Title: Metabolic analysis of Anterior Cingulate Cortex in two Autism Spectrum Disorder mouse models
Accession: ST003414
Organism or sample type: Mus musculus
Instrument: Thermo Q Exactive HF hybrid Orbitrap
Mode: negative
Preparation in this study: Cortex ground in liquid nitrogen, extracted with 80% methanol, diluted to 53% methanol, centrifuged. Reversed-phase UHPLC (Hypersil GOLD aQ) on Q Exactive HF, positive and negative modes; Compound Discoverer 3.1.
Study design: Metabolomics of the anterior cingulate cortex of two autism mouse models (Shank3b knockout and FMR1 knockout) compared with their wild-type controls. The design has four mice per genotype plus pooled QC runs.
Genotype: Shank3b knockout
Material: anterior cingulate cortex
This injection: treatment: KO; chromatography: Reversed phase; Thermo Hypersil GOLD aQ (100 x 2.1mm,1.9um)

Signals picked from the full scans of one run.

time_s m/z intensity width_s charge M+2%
727 150.0240 1.7e5 143 - -
727 287.0390 1.5e5 69 - -
727 144.9239 1.2e5 122 - -
727 353.2343 8.9e5 5 1 -
727 287.2236 8.5e5 4 1 -
728 242.9622 2.2e5 89 - -
728 306.0461 1.0e6 75 - -
728 321.0582 1.4e5 54 - -
728 278.0501 1.3e5 69 - -
729 213.1503 1.5e5 6 - -
729 229.9431 9.3e5 153 - -
729 115.8998 2.5e5 3 - -
729 148.0284 1.5e5 93 - -
729 116.9521 2.1e5 14 - -
729 381.2656 1.6e5 3 - -
729 160.9735 1.3e5 16 - -
729 223.1347 1.3e5 4 - -
730 351.2186 4.3e5 10 1 -
730 245.9549 1.8e5 88 - -
730 319.0653 1.7e5 51 - -
730 601.3293 1.4e5 5 - -
730 169.1240 1.2e5 12 - -
730 258.9706 2.2e5 43 - -
730 454.2284 1.7e5 4 - -
730 377.2015 1.5e5 6 - -
731 234.0431 3.1e5 85 - -
731 320.0616 2.3e5 63 - -
731 274.0618 1.4e5 40 - -
732 116.9060 2.3e5 19 - -
732 208.9221 2.1e5 12 - -
732 149.0247 2.0e5 124 - -
732 175.9517 2.0e5 99 - -
732 177.0167 1.9e5 127 - -
732 132.0134 1.7e5 82 - -
732 194.0308 2.1e5 227 - -
732 252.9290 1.6e5 25 - -
732 311.0215 1.3e5 5 - -
732 323.1544 1.2e5 2 - -
732 241.0573 3.1e5 4 - -
732 247.0595 1.8e5 5 - -
733 225.0260 6.5e5 4 - -
733 996.8542 2.0e5 4 - -
733 1206.1874 1.9e5 4 - -
733 941.0312 1.8e5 2 - -
733 221.0324 1.2e5 3 - -
733 224.0280 8.6e5 4 - -
733 801.1750 4.8e5 7 - -
733 803.8845 2.6e5 6 - -
733 1052.3582 2.0e5 3 - -
733 996.4448 1.8e5 2 - -
733 115.9432 5.6e5 3 - -
733 933.9857 3.0e5 5 - -
733 888.4011 2.8e5 2 - -
733 153.0160 2.3e5 239 - -
733 115.9168 2.3e5 9 - -
733 246.0631 1.9e5 5 - -
733 126.9305 1.3e5 91 - -
734 216.0391 8.0e5 21 - -
734 990.2759 4.5e5 4 - -
734 240.0591 4.2e5 4 - -
734 1202.6227 3.5e5 4 - -
734 882.4067 3.4e5 3 - -
734 117.9257 3.2e5 18 - -
734 115.9162 3.0e5 8 - -
734 307.1595 2.6e5 3 - -
734 1055.7892 2.5e5 6 - -
734 1407.4714 2.2e5 5 - -
734 1402.6416 1.9e5 2 3 -
734 310.0251 1.6e5 4 - -
734 992.5686 1.5e5 4 - -
734 986.6924 9.1e5 3 - -
734 986.5159 8.2e5 3 - -
734 841.2835 8.0e5 6 - -
734 989.8045 7.2e5 4 - -
734 1051.9184 7.0e5 3 - -
734 993.2120 6.8e5 4 - -
734 841.4836 6.8e5 4 - -
734 838.2867 6.2e5 3 2 -
734 937.9226 4.7e5 6 3 -
734 1048.1715 4.4e5 3 - -
734 986.3976 4.3e5 4 - -
734 801.1274 4.1e5 4 - -
734 888.8211 4.1e5 6 - -
734 764.7114 4.0e5 6 - -
734 798.3693 3.9e5 4 - -
734 1198.1297 3.4e5 4 - -
734 1054.4170 3.2e5 3 - -
734 1055.7258 3.0e5 6 - -
734 1126.1734 2.8e5 5 - -
734 937.8126 2.8e5 3 3 -
734 803.7885 2.8e5 3 - -
734 992.2715 2.4e5 5 - -
734 1407.7217 2.2e5 6 - -
734 881.6681 2.0e5 2 - -
734 1197.9130 1.6e5 2 - -
734 882.6183 1.1e6 3 - -
734 989.8638 1.1e6 5 - -
734 885.6672 1.0e6 4 - -
734 885.8248 9.6e5 3 - -
734 838.4873 9.5e5 3 - -
734 885.5091 8.8e5 4 - -
734 934.7599 8.4e5 3 2 -
734 990.0403 8.3e5 3 - -
734 1051.8563 7.9e5 4 - -
734 986.6329 7.9e5 5 - -
734 885.7725 7.9e5 5 - -
734 931.7097 7.8e5 4 - -
734 838.3365 7.8e5 3 - -
734 888.7683 7.8e5 3 - -
734 841.2335 7.7e5 3 - -
734 1202.4096 7.5e5 3 - -
734 838.4378 7.4e5 3 - -
734 986.5742 6.7e5 4 - -
734 989.7456 6.6e5 4 - -
734 990.2177 6.5e5 3 - -
734 1055.5999 6.5e5 5 - -
734 801.2706 6.4e5 4 - -
734 1048.4228 6.3e5 4 - -
734 798.5591 6.3e5 3 - -
734 888.4535 6.0e5 2 - -
734 993.3889 5.8e5 4 - -
734 1048.2979 5.6e5 4 1 -
734 798.6072 5.6e5 1 - -
734 888.7157 5.5e5 4 - -
734 1118.2521 5.5e5 2 - -
734 1121.8458 5.3e5 4 3 -
734 844.2299 5.2e5 5 - -
734 1118.1836 5.2e5 3 - -
734 838.6381 5.1e5 4 - -
734 993.3300 5.0e5 5 - -
734 935.2060 4.7e5 5 - -
734 1202.1934 4.4e5 5 - -
734 798.4164 4.2e5 4 3 -
734 1051.6040 4.2e5 6 - -
734 989.0372 3.7e5 3 - -
734 993.6245 3.3e5 3 - -
734 989.6304 3.2e5 3 - -
734 987.0465 3.2e5 3 - -
734 1198.2690 3.1e5 5 - -
734 1202.0497 3.1e5 5 - -
734 1125.7741 3.0e5 3 - -
734 993.0356 2.9e5 5 - -
734 986.9871 2.8e5 5 - -
734 1059.0957 2.7e5 4 - -
734 1294.6699 2.6e5 5 - -
734 1290.5964 2.5e5 3 - -
734 101.9246 2.4e5 190 - -
734 800.4139 2.2e5 3 - -
734 764.7573 2.1e5 3 - -
734 211.1346 2.0e5 4 - -
734 1059.2222 2.0e5 2 - -
734 241.1817 1.7e5 2 - -
735 882.5651 1.1e6 2 - -
735 885.5618 1.1e6 4 - -
735 934.8158 1.1e6 4 - -
735 989.9230 9.6e5 4 - -
735 931.6534 9.2e5 3 2 -
735 990.1590 8.9e5 3 - -
735 931.5979 8.7e5 3 - -
735 838.5874 8.3e5 3 - -
735 841.3838 8.2e5 4 - -
735 798.5110 7.6e5 3 - -
735 1051.7917 7.6e5 3 - -
735 882.7241 7.6e5 4 - -
735 1122.1128 7.3e5 4 - -
735 1048.3612 7.3e5 3 - -
735 841.3331 7.2e5 4 - -
735 986.7506 7.1e5 4 - -
735 986.4562 6.8e5 2 - -
735 1048.4863 6.7e5 4 - -
735 931.5418 6.6e5 3 3 -
735 1052.0445 6.6e5 4 - -
735 885.4562 6.5e5 3 - -
735 838.5381 6.3e5 4 - -
735 838.3868 6.3e5 4 - -
735 993.2715 6.1e5 6 - -
735 938.2007 6.0e5 3 - -
735 935.1495 5.5e5 3 - -
735 1048.2357 5.3e5 6 - -
735 1202.3366 5.2e5 5 - -
735 801.0320 5.2e5 3 - -
735 933.8717 5.0e5 1 - -
735 1055.1644 5.0e5 1 2 -
735 1051.7305 4.9e5 5 2 -
735 1122.2471 4.7e5 5 - -
735 931.9318 4.7e5 5 - -
735 1118.3173 4.7e5 3 - -
735 1048.1083 4.6e5 5 2 -
735 986.8678 4.6e5 3 - -
735 884.6669 4.5e5 4 - -
735 843.9788 4.4e5 4 - -
735 882.4605 4.4e5 5 - -
735 762.1241 4.4e5 4 - -
735 882.8818 4.2e5 5 - -
735 886.0362 4.0e5 4 - -
735 934.6482 4.0e5 4 3 -
735 841.5834 3.9e5 4 - -
735 841.0327 3.6e5 2 2 -
735 990.3348 3.5e5 6 - -
735 1121.7094 3.5e5 3 3 -
735 988.9805 3.4e5 5 - -
735 888.8737 3.4e5 8 - -
735 844.3806 3.2e5 4 - -
735 1118.6529 3.2e5 6 - -
735 840.9829 3.1e5 2 - -
735 1402.8928 3.1e5 3 - -
735 838.2362 2.9e5 5 - -
735 762.3073 2.9e5 3 - -
735 1299.3555 2.8e5 6 - -
735 1198.1960 2.8e5 7 - -
735 800.9838 2.8e5 5 3 -
735 941.3635 2.7e5 5 - -
735 1299.2796 2.6e5 5 - -
735 266.0178 2.5e5 8 - -
735 1299.0481 2.4e5 3 - -
735 934.0394 2.3e5 6 2 -
735 1122.5799 2.3e5 2 - -
735 1206.0435 2.3e5 6 - -
735 847.0256 2.2e5 6 - -
735 934.0934 2.1e5 3 2 -
735 992.0952 2.0e5 6 - -
735 1407.9722 1.9e5 3 - -
735 941.1977 1.9e5 5 - -
735 801.4592 1.8e5 3 - -
735 995.5638 1.6e5 3 - -
735 220.0360 1.6e5 11 - -
735 130.9295 1.5e5 9 - -
735 1290.2876 1.5e5 3 - -
735 117.9196 1.2e6 36 - -
735 989.9817 8.8e5 4 - -
735 882.7774 8.7e5 4 - -
735 882.8298 7.9e5 4 - -
735 1121.9797 7.9e5 4 - -
735 885.6144 7.7e5 5 - -
735 353.2343 6.5e5 3 - -
735 934.7042 6.3e5 4 3 -
735 882.5132 6.1e5 3 - -
735 888.5578 6.0e5 5 - -
735 841.4340 6.0e5 5 - -
735 844.0286 5.4e5 2 - -
735 937.9781 5.4e5 5 - -
735 844.2796 5.2e5 4 - -
735 1051.6682 5.0e5 4 - -
735 801.2227 5.0e5 4 - -
735 931.9875 4.9e5 4 - -
735 885.9308 4.4e5 3 - -
735 938.3126 4.3e5 3 - -
735 1198.3426 4.3e5 3 - -
735 1118.1165 4.2e5 5 3 -
735 1118.5836 4.2e5 3 - -
735 989.6869 4.1e5 7 - -
735 986.9275 3.9e5 4 - -
735 931.4852 3.7e5 3 3 -
735 133.9242 3.7e5 8 - -
735 1048.6724 3.6e5 4 - -
735 1198.4129 3.5e5 4 - -
735 882.9333 3.5e5 5 - -
735 996.7379 3.3e5 2 - -
735 1118.5204 3.2e5 5 - -
735 762.0789 3.1e5 4 - -
735 941.3070 3.1e5 2 - -
735 1206.2593 3.1e5 8 2 -
735 1202.1212 2.9e5 7 - -
735 1294.7496 2.9e5 3 - -
735 888.9259 2.9e5 4 - -
735 990.3945 2.8e5 5 - -
735 1294.9011 2.8e5 4 - -
735 930.8178 2.8e5 3 - -
735 992.2155 2.7e5 7 - -
735 1122.4474 2.6e5 6 - -
735 156.9452 2.4e5 16 - -
735 1198.5597 2.4e5 3 - -
735 938.4233 2.1e5 4 - -
735 1124.8419 1.7e5 5 - -
735 840.5804 1.6e5 2 - -
735 934.8716 9.8e5 4 - -
735 217.0037 9.7e5 9 - -
735 100.9264 8.9e5 272 - -
735 990.0995 7.8e5 4 - -
735 888.5040 7.2e5 2 - -
735 935.0939 6.9e5 4 - -
735 1052.1060 6.8e5 4 - -
735 844.0795 6.6e5 4 - -
735 1118.3834 6.0e5 3 - -
735 841.1833 5.9e5 3 - -
735 1048.5478 5.7e5 4 - -
735 798.4635 5.7e5 3 - -
735 1121.9122 5.4e5 4 - -
735 838.7383 5.3e5 3 - -
735 1055.4755 5.1e5 4 - -
735 1122.3134 5.0e5 4 - -
735 993.1523 4.9e5 5 - -
735 993.5061 4.8e5 5 - -
735 1055.5386 4.8e5 4 - -
735 1055.2259 4.7e5 5 - -
735 764.6666 4.6e5 3 - -
735 1126.0411 4.3e5 4 - -
735 1125.6398 4.2e5 5 3 -
735 986.3391 4.0e5 3 - -
735 764.8484 4.0e5 3 - -
735 933.7607 3.8e5 3 - -
735 1294.9740 3.7e5 3 - -
735 1206.4717 3.6e5 5 - -
735 798.6553 3.5e5 4 - -
735 1055.3505 3.4e5 7 - -
735 990.5686 3.3e5 4 - -
735 379.2168 3.3e5 4 - -
735 993.5661 3.2e5 4 - -
735 843.9329 3.1e5 2 - -
735 838.8390 3.1e5 3 - -
735 1402.7256 3.1e5 4 - -
735 1206.4015 3.0e5 7 - -
735 1126.1077 2.9e5 5 - -
735 801.3655 2.9e5 6 - -
735 1048.7372 2.8e5 4 - -
735 1299.2040 2.5e5 8 - -
735 992.9732 2.4e5 6 - -
735 989.2182 2.3e5 3 - -
735 840.4322 2.3e5 3 - -
735 988.7451 2.3e5 4 - -
735 267.0141 2.1e5 8 - -
735 936.9793 2.1e5 7 - -
735 840.2852 1.9e5 3 - -
735 309.2082 1.8e5 4 - -
735 888.3468 1.6e5 4 - -
736 934.9272 9.5e5 5 - -
736 931.7640 8.9e5 3 - -
736 1055.4146 7.6e5 3 - -
736 888.6638 7.0e5 3 - -
736 938.0890 6.3e5 4 - -
736 885.8776 6.0e5 4 - -
736 1055.2896 5.6e5 5 - -
736 841.1324 5.6e5 4 - -
736 993.4484 5.3e5 4 - -
736 932.0421 4.8e5 5 - -
736 1202.2651 4.6e5 7 - -
736 932.1006 4.4e5 3 - -
736 1202.5498 4.1e5 6 - -
736 844.3300 4.0e5 4 - -
736 1206.3315 3.9e5 6 - -
736 986.8101 3.6e5 7 - -
736 1294.8239 3.5e5 4 - -
736 941.2505 3.4e5 3 - -
736 1202.4781 3.4e5 6 - -
736 762.2142 3.0e5 2 - -
736 996.6765 2.8e5 6 - -
736 884.7213 2.8e5 4 - -
736 886.0905 2.7e5 3 - -
736 996.6196 2.7e5 4 - -
736 1050.5444 2.7e5 3 - -
736 887.6126 2.6e5 5 - -
736 1121.7772 2.6e5 7 - -
736 1125.5748 2.5e5 5 3 -
736 1054.1652 2.4e5 2 - -
736 988.6856 2.4e5 3 - -
736 1206.1154 2.3e5 7 - -
736 992.3305 2.3e5 6 - -
736 232.9758 2.2e5 5 - -
736 804.0273 2.2e5 2 - -
736 1129.8383 2.2e5 3 - -
736 887.5575 2.1e5 3 - -
736 1050.8578 2.1e5 3 - -
736 933.6478 2.0e5 5 - -
736 937.0349 2.0e5 6 - -
736 1051.9804 7.5e5 5 - -
736 844.1300 7.0e5 3 - -
736 882.6713 6.9e5 5 - -
736 888.6103 6.2e5 5 - -
736 801.0784 6.2e5 3 3 -
736 938.0337 5.4e5 6 - -
736 764.8030 4.2e5 4 - -
736 1052.1688 4.0e5 6 - -
736 885.9833 3.9e5 2 - -
736 1050.7338 2.7e5 5 - -
736 1124.6428 2.5e5 6 - -
736 1050.6672 2.3e5 3 - -
736 1059.1568 2.2e5 4 - -
736 201.9582 1.5e5 8 - -
736 152.0196 1.5e5 50 - -
736 993.0950 4.0e5 5 - -
736 421.1189 3.3e5 8 - -
736 803.9331 2.5e5 6 - -
736 376.2173 1.5e5 2 - -
737 1125.8404 4.6e5 7 - -
737 844.1792 4.3e5 5 - -
737 988.9240 3.4e5 4 - -
737 1054.2901 3.4e5 4 - -
737 297.0480 3.4e5 4 - -
737 1129.5045 3.3e5 3 - -
737 887.7699 3.3e5 5 - -
737 841.0830 3.1e5 7 - -
737 884.8248 2.8e5 3 - -
737 310.0252 1.7e5 5 - -
737 132.0134 1.6e5 50 - -
737 938.3116 4.5e5 2 - -
737 133.0098 2.2e5 156 - -
737 1346.8947 2.1e5 3 2 -
737 208.9221 2.0e5 7 - -
737 803.9805 1.8e5 4 - -
737 189.0366 1.6e5 36 - -
